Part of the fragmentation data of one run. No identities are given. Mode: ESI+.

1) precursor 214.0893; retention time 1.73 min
strong (>30%): 204.118 197.183 196.135
medium (5-30%): 185.783 161.014 154.170 133.081 99.046

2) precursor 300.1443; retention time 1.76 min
strong (>30%): 283.165 282.277
medium (5-30%): 279.720 258.207 257.008 254.202 243.306 240.194 237.286 223.254 167.043 165.012 143.986 127.105

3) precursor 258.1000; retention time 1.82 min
strong (>30%): 241.125 240.170
medium (5-30%): 239.243 231.769 222.919 216.961 216.110 212.133 198.151 180.133 160.189 138.044 126.080 98.968

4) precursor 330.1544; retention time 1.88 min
strong (>30%): 313.149 207.107 185.914
medium (5-30%): 311.888 294.017 272.103 271.156 270.089 267.301 258.115 256.040 245.093 240.214 145.055

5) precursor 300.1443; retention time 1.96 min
strong (>30%): 283.168 282.146
medium (5-30%): 265.093 256.157 254.180 253.072 228.260 224.768 195.135 164.921 163.927 112.073 106.920 95.066

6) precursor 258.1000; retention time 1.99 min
strong (>30%): 241.152 216.178 98.911
medium (5-30%): 240.207 234.942 231.838 216.976 201.086 198.996 194.993 186.137 168.017 135.912 131.072

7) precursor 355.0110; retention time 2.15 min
strong (>30%): 336.976 308.996 294.988 292.995
medium (5-30%): 337.909 311.072 294.289 247.013 239.152
weak (<5%): 310.012 296.151 281.273 264.829 237.199

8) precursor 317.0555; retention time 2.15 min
strong (>30%): 299.093 289.073 271.071
medium (5-30%): 300.122 298.363 272.115
weak (<5%): 289.931

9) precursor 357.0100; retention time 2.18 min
strong (>30%): 357.008
medium (5-30%): 311.003 296.987 247.092
weak (<5%): 338.997 313.018 310.010 295.993 295.009 267.013 252.997 248.096 240.998 143.081

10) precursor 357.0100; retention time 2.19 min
strong (>30%): 338.966 310.951 296.946 295.016
medium (5-30%): 340.030 337.866 312.932 311.936 310.102 298.034 296.030 283.134 247.058 240.934

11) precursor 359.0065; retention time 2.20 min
strong (>30%): 342.212 341.073 313.041 299.044 296.985
medium (5-30%): 339.061 315.039 312.068 303.155 300.049 298.148 271.151 253.015 173.193

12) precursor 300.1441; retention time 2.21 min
strong (>30%): 283.228 282.204 255.966
medium (5-30%): 281.195 274.142 272.119 264.330 258.993 258.210 240.171 237.062 184.043 170.083 169.156

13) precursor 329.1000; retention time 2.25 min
strong (>30%): 311.157 297.090 283.278 253.024
medium (5-30%): 312.213 310.188 285.168 271.242 269.165 268.266 255.163 254.218 251.110 229.152

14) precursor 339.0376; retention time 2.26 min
strong (>30%): 321.174 311.001 281.012
medium (5-30%): 322.346 319.983 303.086 293.102 279.207 227.167 213.060
weak (<5%): 304.240 297.163 267.219 123.007

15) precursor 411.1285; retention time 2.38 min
strong (>30%): 227.068 127.015
medium (5-30%): 353.075 326.191 197.057
weak (<5%): 227.012 227.005 179.047 173.959 100.932

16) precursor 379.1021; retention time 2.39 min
strong (>30%): 321.049
medium (5-30%): 353.697 347.139 344.382 230.973 125.859 91.969

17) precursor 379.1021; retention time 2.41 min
strong (>30%): 321.043
medium (5-30%): 370.722 361.270 319.329 219.042 195.072
weak (<5%): 362.288 333.222 331.048 287.248

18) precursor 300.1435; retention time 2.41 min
strong (>30%): 283.222
medium (5-30%): 282.248 255.278
weak (<5%): 271.198 267.258 254.126 227.156 206.062 171.175 142.930

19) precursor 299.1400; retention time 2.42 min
strong (>30%): 281.146 271.169 253.171
medium (5-30%): 282.089 280.282 266.047 257.100 255.101 240.104 239.231 226.102 211.087 198.907 193.126

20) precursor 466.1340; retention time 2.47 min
strong (>30%): 227.068 114.066
medium (5-30%): 393.086 353.076 197.057 127.015

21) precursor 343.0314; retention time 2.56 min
strong (>30%): 325.262 313.040 301.103 282.244 255.279
medium (5-30%): 307.270 299.150 297.117 269.141 268.298 227.159 197.051 162.999 122.989

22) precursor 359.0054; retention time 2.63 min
strong (>30%): 299.094 276.990 276.027 271.043
medium (5-30%): 341.113 340.242 327.191 285.056 267.131 253.030 227.026 210.986 198.918 197.031

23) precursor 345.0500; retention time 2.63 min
strong (>30%): 345.047
medium (5-30%): 313.021 262.981 249.050 148.997 104.992
weak (<5%): 267.060 263.123 227.068 219.039 201.047 180.978 127.015 118.987

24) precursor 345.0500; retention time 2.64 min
strong (>30%): 312.972 271.113 263.001 200.935
medium (5-30%): 328.213 213.061 196.976
weak (<5%): 327.165 284.966 284.259 211.031 123.096

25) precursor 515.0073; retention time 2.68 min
strong (>30%): 268.998 186.995 104.992
weak (<5%): 268.917

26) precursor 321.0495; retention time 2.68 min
strong (>30%): 195.042
medium (5-30%): 321.050 176.082 165.031 127.015
weak (<5%): 179.047 113.000

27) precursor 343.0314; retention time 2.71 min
strong (>30%): 326.295 324.928 285.352 284.131 271.135 269.234 262.796 261.053 255.238 243.271 212.935 195.220 183.142 181.125

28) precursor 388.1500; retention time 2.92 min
strong (>30%): 371.143 200.963 176.013
medium (5-30%): 370.142 369.247 360.090 346.327 342.240 328.891 325.115 311.299 177.124
weak (<5%): 361.131 353.274

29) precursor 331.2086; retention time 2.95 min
strong (>30%): 313.193 299.268 273.208 271.164
medium (5-30%): 314.269 295.288 272.122 255.229 252.912 208.044 207.022 195.185 187.102 186.090

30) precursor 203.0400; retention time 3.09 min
strong (>30%): 203.044
medium (5-30%): 166.078 165.070
weak (<5%): 193.076 167.081

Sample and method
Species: Homo sapiens
Instrument: LTQ Velos ETD
Study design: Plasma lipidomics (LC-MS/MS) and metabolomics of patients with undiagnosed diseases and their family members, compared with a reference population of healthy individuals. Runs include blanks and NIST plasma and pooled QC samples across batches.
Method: LC-MS/MS lipidomics, positive mode
Material: blood plasma
Clinical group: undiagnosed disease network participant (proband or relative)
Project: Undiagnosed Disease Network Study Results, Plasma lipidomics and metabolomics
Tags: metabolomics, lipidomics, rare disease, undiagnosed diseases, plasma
